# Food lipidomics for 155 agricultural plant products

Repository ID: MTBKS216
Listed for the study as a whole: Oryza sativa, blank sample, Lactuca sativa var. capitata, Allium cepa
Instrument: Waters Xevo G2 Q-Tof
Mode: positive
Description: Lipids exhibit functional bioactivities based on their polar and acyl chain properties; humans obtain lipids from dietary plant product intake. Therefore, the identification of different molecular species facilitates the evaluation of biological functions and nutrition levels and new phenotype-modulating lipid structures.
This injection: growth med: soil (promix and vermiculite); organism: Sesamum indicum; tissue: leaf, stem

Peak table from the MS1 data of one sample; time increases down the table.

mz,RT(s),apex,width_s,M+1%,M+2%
806.722,472,4.8e2,12,-,-
142.122,472,2.7e2,12,-,-
909.554,474,5.6e2,11,-,-
535.540,474,5.0e2,11,-,-
780.563,474,3.4e2,10,-,-
1036.856,476,1.1e3,15,-,-
1037.884,476,5.8e2,20,-,-
758.554,476,4.9e2,9,-,-
410.387,476,3.1e2,11,-,-
986.832,477,1.7e3,7,-,-
941.791,477,1.5e3,5,-,-
884.764,477,1.0e3,5,-,-
1000.849,477,8.4e2,5,-,-
1038.891,477,6.4e2,15,-,-
1022.893,477,5.0e2,9,-,-
409.388,477,5.0e2,9,-,-
909.040,477,4.6e2,11,-,-
900.783,478,6.9e2,8,-,-
690.517,478,4.6e2,8,-,-
552.585,478,3.3e2,8,-,-
893.535,479,9.0e2,6,42,-
1012.857,479,8.9e2,7,-,-
897.554,479,7.8e2,7,-,-
926.781,479,6.1e2,6,72,-
568.588,479,5.6e2,5,-,-
832.754,479,4.1e2,5,-,-
970.815,479,3.8e2,5,-,-
1077.904,479,3.0e2,9,-,-
901.717,480,1.3e3,6,51,-
891.036,480,7.2e2,3,-,-
756.523,480,4.7e2,5,-,-
953.796,480,4.6e2,5,-,-
890.523,480,4.5e2,5,-,-
918.702,480,3.1e2,4,62,-
833.721,480,2.9e2,6,-,-
782.556,480,2.8e2,7,-,-
966.808,481,1.2e3,7,44,43
188.960,481,7.2e2,9,-,-
1026.859,481,5.4e2,6,-,-
880.578,481,3.0e2,5,-,-
898.550,482,6.9e2,7,34,-
926.832,482,2.7e2,9,-,-
684.640,482,4.1e2,3,-,-
782.719,483,1.5e3,8,-,-
858.750,483,8.9e2,8,-,-
754.731,483,3.7e2,4,-,-
784.735,483,3.3e2,6,-,-
630.637,483,2.9e2,4,-,-
658.609,484,7.0e2,5,66,-
659.625,484,2.8e2,5,-,-
899.740,484,5.9e2,3,-,-
1128.311,484,4.5e2,5,-,-
746.698,484,4.2e2,3,69,-
916.554,484,4.1e2,5,-,-
1131.337,484,4.0e2,4,-,-
892.542,484,3.9e2,7,-,-
688.490,484,3.7e2,8,-,-
887.563,484,3.7e2,3,-,-
665.619,484,2.9e2,3,-,-
391.285,485,1.3e3,14,-,-
898.053,485,9.4e2,3,-,-
1129.330,485,8.4e2,4,-,-
821.734,485,1.1e3,7,-,-
873.578,485,6.6e2,9,-,-
964.801,485,5.3e2,4,-,-
824.752,485,5.3e2,4,-,-
809.753,485,5.3e2,3,52,-
950.802,485,4.3e2,2,-,-
429.359,485,3.0e2,3,-,-
608.629,485,2.9e2,12,-,-
964.822,485,8.2e2,3,-,-
897.563,485,5.2e2,6,123,-
1129.299,485,4.9e2,6,-,-
427.381,485,4.5e2,11,-,-
781.662,485,4.4e2,6,-,-
575.500,485,2.8e2,3,-,-
768.656,486,5.5e2,3,-,-
125.109,486,3.2e2,22,-,-
723.680,486,2.7e2,6,-,-
880.573,486,1.0e3,3,-,-
273.259,486,6.7e2,2,-,-
784.578,486,6.6e2,3,-,-
899.060,486,6.6e2,3,-,-
886.775,486,6.0e2,2,-,-
111.089,486,5.9e2,3,-,-
1038.883,486,4.4e2,3,-,-
155.118,486,3.5e2,9,-,-
852.785,486,3.1e2,5,-,-
925.797,487,9.0e2,2,-,-
908.533,487,6.2e2,2,47,-
939.822,487,5.8e2,1,-,-
758.915,487,5.7e2,2,-,-
1541.168,487,3.6e2,7,-,-
688.500,487,3.5e2,3,-,-
966.847,487,3.1e2,3,-,-
904.558,487,3.1e2,3,-,-
1543.181,487,2.7e2,4,-,-
766.646,487,1.0e3,9,58,-
631.605,487,7.6e2,2,-,-
1036.862,487,6.0e2,5,90,-
392.285,487,3.8e2,1,-,-
945.835,487,2.7e2,2,-,-
782.730,487,1.6e3,3,-,-
879.563,487,1.4e3,4,-,-
820.757,487,8.5e2,2,-,-
782.565,487,7.6e2,3,-,-
898.564,487,6.8e2,4,-,-
1070.344,487,5.1e2,5,-,-
199.168,487,4.3e2,4,-,-
881.064,487,3.7e2,4,-,-
716.525,487,3.1e2,2,-,-
746.689,487,3.0e2,4,-,-
535.427,487,9.6e2,7,-,-
963.804,487,5.7e2,2,-,-
780.655,487,5.4e2,4,-,-
712.498,487,5.2e2,3,-,-
759.582,487,4.8e2,2,-,-
760.580,487,4.6e2,9,-,-
551.579,487,4.2e2,3,-,-
1542.182,487,3.1e2,4,-,-
290.290,487,2.7e2,2,-,-
783.723,488,8.6e2,8,58,-
756.546,488,7.1e2,7,-,-
749.623,488,4.9e2,6,-,-
757.564,488,4.9e2,3,-,-
1542.157,488,4.7e2,2,-,-
279.156,488,4.4e2,8,-,-
128.109,488,4.3e2,6,-,-
429.370,488,3.9e2,4,-,-
301.214,488,3.0e2,1,-,-
889.542,488,3.0e2,3,-,-
880.066,488,1.2e3,4,-,-
759.415,488,6.7e2,1,-,-
780.549,488,6.7e2,7,-,-
893.520,488,5.4e2,3,-,-
778.529,488,5.0e2,9,-,-
908.545,488,4.3e2,4,-,-
535.450,488,4.1e2,3,-,-
580.600,488,3.5e2,1,-,-
849.790,488,3.4e2,2,-,-
704.639,488,3.3e2,4,-,-
410.384,488,1.1e3,5,-,-
893.549,488,7.5e2,6,-,-
188.959,488,7.0e2,9,-,-
1069.356,488,6.7e2,3,-,-
171.150,488,5.9e2,7,-,-
1068.339,488,4.7e2,1,59,-
690.511,488,4.7e2,9,50,-
114.092,488,4.5e2,5,-,-
913.557,488,4.4e2,2,-,-
338.344,488,4.1e2,6,-,-
721.487,488,3.0e2,3,-,-
773.518,488,1.7e3,4,-,-
684.651,488,1.4e3,5,-,-
794.705,488,9.4e2,6,-,-
758.562,488,7.9e2,11,42,-
771.517,488,7.2e2,3,-,-
724.700,488,4.7e2,6,-,-
714.528,488,4.6e2,2,-,-
758.391,488,3.6e2,4,-,-
149.022,489,6.2e2,24,-,-
338.349,489,5.9e2,3,-,-
759.426,489,3.4e2,5,-,-
890.065,489,3.1e2,4,-,-
688.500,489,3.1e2,9,-,-
808.737,490,1.6e3,9,-,-
170.131,490,9.2e2,30,-,-
795.718,490,8.0e2,5,-,-
1064.927,490,6.8e2,5,-,-
714.503,490,5.5e2,9,-,-
890.547,490,4.1e2,5,-,-
966.851,490,3.4e2,5,-,-
149.932,491,1.0e3,20,-,-
708.669,491,9.6e2,7,46,-
892.527,491,3.6e2,7,-,-
890.794,491,2.7e2,6,-,-
959.837,491,7.1e2,4,32,-
962.827,491,5.4e2,5,-,-
966.806,491,4.7e2,10,-,-
1063.915,491,4.6e2,5,-,-
1542.160,491,3.4e2,3,-,-
860.744,491,3.4e2,4,-,-
890.805,491,3.3e2,5,-,-
549.482,491,3.3e2,5,-,-
888.798,492,1.7e3,6,-,-
149.026,492,8.2e2,17,-,-
125.112,492,3.5e2,8,-,-
301.217,492,3.0e2,10,-,-
139.126,493,3.9e2,8,-,-
929.794,493,2.7e2,4,-,-
151.123,494,4.7e2,7,-,-
1004.853,494,4.7e2,7,-,-
199.173,494,4.0e2,5,-,-
894.698,494,3.6e2,6,-,-
861.771,494,3.5e2,8,-,-
947.837,494,2.9e2,6,-,-
873.596,495,6.7e2,9,-,-
989.863,495,6.4e2,7,-,-
747.611,495,5.6e2,6,-,-
942.812,495,1.3e3,10,-,-
1038.881,495,6.7e2,7,69,-
1002.861,495,5.0e2,4,-,-
704.641,495,3.2e2,4,-,-
781.552,496,5.2e2,7,-,-
758.568,496,4.9e2,7,-,-
895.573,496,3.1e2,7,-,-
780.527,496,3.0e2,8,-,-
838.781,496,2.8e2,9,-,-
988.854,497,6.7e2,9,-,-
567.596,497,5.6e2,3,-,-
898.532,497,4.4e2,4,-,-
879.073,497,3.8e2,5,-,-
959.857,497,2.7e2,6,-,-
797.743,498,1.1e3,8,-,-
968.813,498,8.0e2,5,-,-
566.592,498,7.2e2,5,-,-
1014.860,498,6.5e2,5,-,-
928.821,498,6.2e2,8,-,-
904.736,498,5.3e2,11,-,-
941.842,499,1.6e3,4,-,-
139.122,499,5.0e2,5,-,-
535.426,499,9.0e2,7,-,-
912.814,499,6.6e2,6,-,-
908.534,499,4.5e2,2,-,-
887.569,499,2.9e2,5,-,-
969.826,500,9.5e2,7,36,-
927.818,500,8.6e2,5,-,-
860.755,500,7.2e2,7,-,-
1309.948,500,6.3e2,6,-,-
673.636,500,4.6e2,6,-,-
837.754,500,4.1e2,5,-,-
188.958,500,7.7e2,4,-,-
876.791,500,4.2e2,4,-,-
798.743,500,3.7e2,3,-,-
903.799,500,3.2e2,6,-,-
155.120,500,3.0e2,13,-,-
942.858,501,5.6e2,7,-,-
912.778,501,6.5e2,2,-,-
903.722,501,5.8e2,6,-,-
1326.966,501,3.9e2,6,96,-
766.402,501,3.1e2,4,-,-
129.104,502,4.6e2,6,-,-
1014.874,502,4.1e2,4,-,-
906.049,502,3.7e2,7,77,-
171.148,503,3.0e2,8,-,-
672.623,503,7.6e2,7,-,-
887.077,503,4.3e2,6,-,-
893.537,503,3.6e2,4,-,-
688.498,503,2.9e2,2,-,-
151.116,503,2.7e2,5,-,-
926.811,503,1.2e3,12,-,-
972.845,503,6.6e2,3,-,-
188.962,503,6.0e2,16,-,-
965.813,503,4.5e2,4,-,-
905.532,503,3.6e2,6,163,-
824.746,504,4.4e2,6,-,-
782.540,504,2.7e2,8,-,-
409.376,504,1.1e3,3,-,-
887.772,504,5.6e2,3,-,-
1035.865,504,5.2e2,3,-,-
410.379,504,5.0e2,2,-,-
782.561,504,5.0e2,3,-,-
889.783,504,4.2e2,1,82,-
1326.996,504,2.9e2,3,-,-
705.639,504,6.1e2,4,35,-
954.826,504,4.1e2,3,-,-
886.782,505,8.9e2,6,-,-
111.093,505,8.4e2,2,-,-
966.841,505,8.3e2,5,-,-
1203.330,505,8.1e2,1,-,-
784.561,505,5.3e2,4,-,-
1040.864,505,3.5e2,2,-,-
865.811,505,2.9e2,3,-,-
217.198,505,2.8e2,4,-,-
980.850,505,2.8e2,4,-,-
301.220,505,3.9e2,2,-,-
1036.877,505,1.1e3,4,74,-
965.826,505,6.8e2,3,-,-
863.788,505,5.0e2,5,-,-
861.772,505,4.6e2,3,-,-
872.763,505,2.9e2,3,-,-
391.282,506,1.2e3,12,-,-
894.553,506,6.8e2,1,-,-
860.748,506,6.4e2,2,-,-
824.771,506,5.9e2,2,-,-
427.374,506,4.3e2,3,-,-
784.547,506,3.5e2,2,-,-
927.838,506,2.9e2,5,93,-
149.023,506,6.5e2,5,-,-
128.108,506,5.3e2,10,-,-
279.160,506,4.0e2,5,-,-
979.838,506,3.4e2,1,-,-
338.347,506,3.0e2,3,-,-
972.858,506,1.1e3,4,-,-
1204.315,506,7.3e2,1,54,-
114.090,506,3.1e2,1,-,-
913.798,506,2.8e2,5,-,-
1035.879,506,1.0e3,5,-,-
750.628,506,6.9e2,1,-,-
338.340,506,5.3e2,7,-,-
1037.910,506,5.2e2,2,-,-
887.580,506,5.0e2,4,-,-
167.036,506,3.9e2,1,-,-
566.588,506,3.1e2,2,-,-
129.104,506,2.9e2,4,-,-
836.738,507,5.3e2,1,-,-
1083.724,507,3.5e2,2,-,-
869.702,507,3.1e2,2,-,-
892.837,507,2.7e2,3,-,-
823.763,507,1.1e3,1,-,-
537.439,507,1.0e3,8,-,-
1203.343,507,7.1e2,3,71,-
241.203,507,3.8e2,2,-,-
834.744,507,2.9e2,4,-,-
887.792,507,7.2e2,3,63,-
973.860,507,6.7e2,2,-,-
864.804,507,6.0e2,4,-,-
756.546,507,5.2e2,3,-,-
873.591,507,6.2e2,3,22,-
1202.348,507,5.1e2,3,-,-
977.836,507,5.0e2,2,-,-
905.820,507,3.5e2,4,-,-
894.538,507,3.0e2,5,-,-
854.723,508,6.9e2,5,-,-
810.749,509,1.6e3,6,-,-
535.414,509,5.3e2,4,-,-
862.795,509,3.7e2,3,-,-
990.810,509,3.1e2,6,-,-
392.290,509,2.9e2,16,-,-
978.854,509,6.2e2,4,-,-
747.604,509,6.2e2,6,-,-
837.761,509,5.1e2,3,-,-
759.579,509,4.6e2,2,-,-
891.784,509,4.3e2,6,88,-
920.827,509,3.9e2,5,-,-
869.688,509,3.1e2,4,-,-
1144.376,509,2.8e2,5,-,-
964.847,510,1.3e3,2,-,-
871.067,510,4.2e2,3,-,-
575.493,510,3.0e2,3,-,-
898.551,510,1.1e3,6,-,-
950.806,510,9.2e2,6,-,-
918.810,510,8.9e2,4,45,-
855.747,510,3.2e2,4,-,-
756.536,510,3.2e2,5,-,-
811.754,511,7.8e2,8,-,-
190.955,511,6.0e2,10,-,-
705.625,511,5.5e2,3,-,-
887.076,511,4.9e2,4,-,-
1142.366,511,4.7e2,4,-,-
967.835,511,2.7e2,5,-,-
877.795,511,1.2e3,10,-,-
852.790,511,7.2e2,4,-,-
951.839,511,4.9e2,5,-,-
904.781,511,3.6e2,3,-,-
594.623,511,2.7e2,4,-,-
897.560,512,9.5e2,6,-,-
170.132,512,6.6e2,11,-,-
895.709,512,5.0e2,5,-,-
171.150,512,3.9e2,7,-,-
301.216,512,3.7e2,10,-,-
704.644,513,1.1e3,4,-,-
879.749,513,1.1e3,5,57,-
926.808,513,8.7e2,5,-,-
948.812,513,5.7e2,6,-,-
714.515,513,2.7e2,6,-,-
899.063,513,5.5e2,4,-,-
991.882,513,4.5e2,6,-,-
888.782,513,4.1e2,4,-,-
904.814,513,3.8e2,3,-,-
873.581,513,3.8e2,3,-,-
822.763,513,3.8e2,5,-,-
139.124,513,3.1e2,18,-,-
784.553,513,2.9e2,4,-,-
930.807,514,5.3e2,6,-,-
888.805,514,5.2e2,5,-,-
727.683,514,5.1e2,2,-,-
990.894,514,3.7e2,4,-,-
155.120,515,4.6e2,3,-,-
784.585,515,3.7e2,9,-,-
926.824,515,5.3e2,3,-,-
944.802,515,4.6e2,3,-,-
970.833,515,4.3e2,7,-,-
905.746,515,4.1e2,5,-,-
954.819,515,3.2e2,5,-,-
687.645,516,1.2e3,6,-,-
149.931,516,8.6e2,5,-,-
898.057,516,6.3e2,3,-,-
169.133,516,5.8e2,7,-,-
823.761,516,4.0e2,5,-,-
904.541,516,3.0e2,3,-,-
836.766,516,1.1e3,10,-,-
903.802,516,8.8e2,6,-,-
873.569,516,6.2e2,12,-,-
1016.897,516,3.6e2,6,-,-
690.509,516,3.2e2,8,-,-
1008.873,516,2.7e2,7,-,-
912.801,517,5.1e2,12,-,-
862.784,517,5.0e2,2,-,-
914.807,517,4.1e2,5,-,-
